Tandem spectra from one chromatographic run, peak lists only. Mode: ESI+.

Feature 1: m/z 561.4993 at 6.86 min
81.073 (3), 89.062 (2), 95.088 (6), 109.104 (5), 121.069 (3), 121.105 (4), 123.119 (4), 133.089 (4), 135.120 (4), 137.136 (3), 149.137 (3), 195.144 (3), 209.158 (4), 279.239 (4), 293.253 (7), 307.269 (10), 319.272 (3), 321.286 (6), 335.301 (4), 391.365 (3), 405.381 (6), 419.396 (8), 431.360 (3), 431.395 (3), 433.414 (4), 435.355 (4), 445.375 (3), 449.371 (7), 450.374 (3), 463.387 (6), 477.404 (3), 525.477 (3), 543.487 (12), 544.491 (6), 559.392 (4), 561.499 (100)

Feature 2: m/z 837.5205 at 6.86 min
87.046 (2), 89.062 (4), 102.070 (1), 121.069 (1), 124.084 (1), 133.089 (12), 134.094 (1), 144.080 (4), 146.096 (1), 155.102 (1), 165.095 (1), 166.094 (4), 175.103 (1), 177.117 (5), 178.122 (1), 188.108 (2), 209.121 (1), 210.122 (1), 221.144 (3), 247.212 (5), 248.216 (2), 254.153 (1), 291.239 (5), 292.242 (1), 363.186 (1), 365.141 (1), 407.213 (1), 451.240 (2), 495.264 (1), 495.348 (1), 496.262 (1), 539.296 (1), 834.507 (6), 835.022 (7), 835.532 (6), 837.516 (100)

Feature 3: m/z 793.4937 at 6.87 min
87.046 (1), 89.062 (3), 102.071 (2), 121.067 (1), 124.085 (2), 131.075 (1), 133.089 (12), 144.080 (4), 146.096 (2), 147.083 (1), 149.100 (1), 155.102 (2), 165.093 (1), 166.095 (4), 175.102 (1), 177.118 (7), 188.107 (2), 209.124 (1), 210.123 (1), 221.143 (2), 232.137 (1), 247.211 (7), 248.216 (1), 273.229 (1), 291.240 (6), 292.241 (2), 317.255 (1), 365.148 (2), 407.212 (2), 451.241 (2), 495.268 (2), 782.497 (1), 790.482 (7), 790.990 (7), 791.496 (6), 793.489 (100)

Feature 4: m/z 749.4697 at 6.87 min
80.057 (1), 87.047 (1), 89.062 (5), 102.071 (2), 121.067 (3), 124.083 (3), 131.075 (1), 133.089 (14), 134.092 (1), 144.081 (3), 146.096 (2), 147.085 (1), 149.099 (1), 155.105 (2), 165.095 (2), 166.094 (3), 177.117 (7), 188.110 (1), 199.129 (1), 209.120 (1), 210.122 (1), 221.144 (2), 247.212 (10), 248.213 (2), 291.237 (7), 292.240 (2), 363.189 (1), 365.144 (2), 407.213 (2), 451.241 (2), 495.266 (2), 707.310 (2), 746.452 (9), 746.959 (8), 747.461 (3), 749.462 (100)

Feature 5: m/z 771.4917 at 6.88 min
87.048 (1), 89.063 (6), 102.071 (2), 117.095 (1), 121.069 (3), 124.084 (2), 133.090 (15), 144.082 (4), 146.099 (2), 147.084 (2), 155.105 (2), 165.096 (2), 166.095 (4), 175.100 (1), 177.118 (8), 188.109 (2), 199.132 (1), 210.126 (1), 221.147 (3), 232.137 (1), 247.213 (9), 248.216 (1), 291.240 (7), 292.243 (2), 363.189 (1), 407.214 (3), 427.119 (2), 445.127 (1), 451.243 (3), 452.247 (1), 495.270 (2), 768.470 (8), 768.977 (8), 769.490 (5), 769.990 (2), 771.480 (100)

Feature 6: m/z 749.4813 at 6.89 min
87.047 (11), 89.063 (30), 102.071 (13), 117.094 (7), 121.069 (22), 124.085 (19), 131.073 (10), 133.090 (100), 134.093 (8), 144.082 (26), 146.098 (15), 147.084 (13), 155.104 (14), 165.097 (15), 166.095 (20), 175.101 (8), 177.118 (49), 188.109 (9), 210.126 (8), 221.147 (12), 232.136 (7), 247.213 (63), 248.216 (12), 273.229 (8), 291.240 (42), 292.243 (11), 363.186 (8), 407.214 (18), 451.242 (21), 495.269 (14), 539.296 (8), 707.309 (15), 746.458 (59), 746.964 (53), 747.467 (30), 747.970 (15)

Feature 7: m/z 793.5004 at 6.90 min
87.046 (1), 89.063 (4), 102.071 (1), 121.069 (2), 124.085 (2), 133.090 (11), 144.082 (4), 146.099 (1), 147.084 (1), 149.100 (1), 155.105 (2), 163.118 (1), 165.096 (2), 166.095 (3), 175.104 (1), 177.118 (5), 188.110 (2), 210.123 (2), 221.145 (1), 232.138 (1), 247.213 (6), 248.217 (2), 254.149 (1), 291.241 (6), 292.243 (1), 335.269 (1), 365.148 (1), 407.215 (2), 451.243 (3), 495.267 (2), 496.275 (1), 782.500 (1), 790.485 (7), 790.998 (7), 791.503 (4), 793.495 (100)

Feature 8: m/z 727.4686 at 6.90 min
87.047 (8), 89.063 (44), 102.071 (20), 121.069 (28), 124.085 (28), 131.073 (9), 133.090 (100), 134.092 (9), 144.081 (32), 146.099 (18), 147.086 (11), 149.101 (10), 155.105 (14), 163.081 (9), 165.096 (20), 166.095 (22), 175.103 (7), 177.117 (53), 188.110 (11), 209.125 (7), 221.144 (18), 232.139 (7), 247.213 (67), 248.214 (13), 291.240 (56), 292.243 (13), 365.146 (12), 366.151 (16), 407.214 (18), 451.244 (28), 495.271 (17), 539.302 (9), 724.445 (79), 724.947 (65), 725.450 (30), 725.955 (12)

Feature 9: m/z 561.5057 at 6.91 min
81.074 (3), 95.089 (6), 109.105 (6), 121.070 (3), 121.106 (4), 123.121 (3), 133.091 (4), 135.122 (4), 149.138 (3), 151.154 (3), 165.171 (2), 177.131 (3), 179.186 (3), 195.144 (3), 209.161 (3), 279.242 (3), 293.257 (7), 307.275 (10), 319.274 (3), 321.291 (8), 335.305 (3), 405.385 (6), 413.357 (2), 419.402 (9), 431.368 (4), 431.402 (6), 433.419 (8), 434.422 (2), 435.360 (5), 445.384 (2), 449.376 (8), 463.393 (5), 525.486 (4), 543.494 (12), 544.495 (5), 561.505 (100)

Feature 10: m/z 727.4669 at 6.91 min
89.063 (4), 102.072 (1), 121.070 (3), 124.085 (2), 131.074 (1), 133.091 (12), 134.094 (1), 144.082 (3), 146.098 (2), 147.087 (2), 155.106 (1), 165.097 (2), 166.096 (3), 175.103 (1), 177.118 (5), 188.109 (1), 210.125 (1), 221.147 (2), 232.137 (1), 247.215 (7), 248.217 (1), 254.153 (1), 291.243 (6), 292.246 (1), 310.321 (1), 363.190 (1), 365.148 (1), 366.150 (1), 407.216 (2), 451.245 (3), 495.272 (2), 724.448 (8), 724.953 (6), 725.453 (4), 725.954 (2), 727.458 (100)

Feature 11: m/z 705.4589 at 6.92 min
89.063 (1), 133.091 (3), 163.082 (3), 177.119 (1), 243.108 (1), 247.215 (2), 291.242 (1), 365.148 (100), 366.152 (20), 367.154 (2), 702.434 (3), 702.937 (2), 703.442 (1)

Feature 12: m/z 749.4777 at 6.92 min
87.048 (1), 89.063 (4), 102.071 (1), 121.069 (2), 124.085 (2), 133.091 (10), 144.083 (4), 146.100 (1), 147.086 (2), 149.101 (1), 155.105 (1), 165.097 (2), 166.097 (3), 175.103 (1), 177.119 (5), 188.111 (2), 191.114 (1), 210.125 (1), 221.147 (2), 232.138 (1), 247.215 (7), 248.219 (1), 273.231 (1), 291.242 (6), 292.247 (1), 363.190 (1), 407.218 (2), 451.243 (2), 452.248 (1), 495.272 (2), 496.273 (1), 707.312 (1), 746.462 (7), 746.967 (6), 747.476 (3), 749.471 (100)

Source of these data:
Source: Homo sapiens
Mass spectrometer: maXis
Preparation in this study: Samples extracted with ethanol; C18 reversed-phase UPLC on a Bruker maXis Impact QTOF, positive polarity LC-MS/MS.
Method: C18 RP-UPLC maXis Impact positive mode
Clinical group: healthy late preterm infant
Material: skin swab
Tags: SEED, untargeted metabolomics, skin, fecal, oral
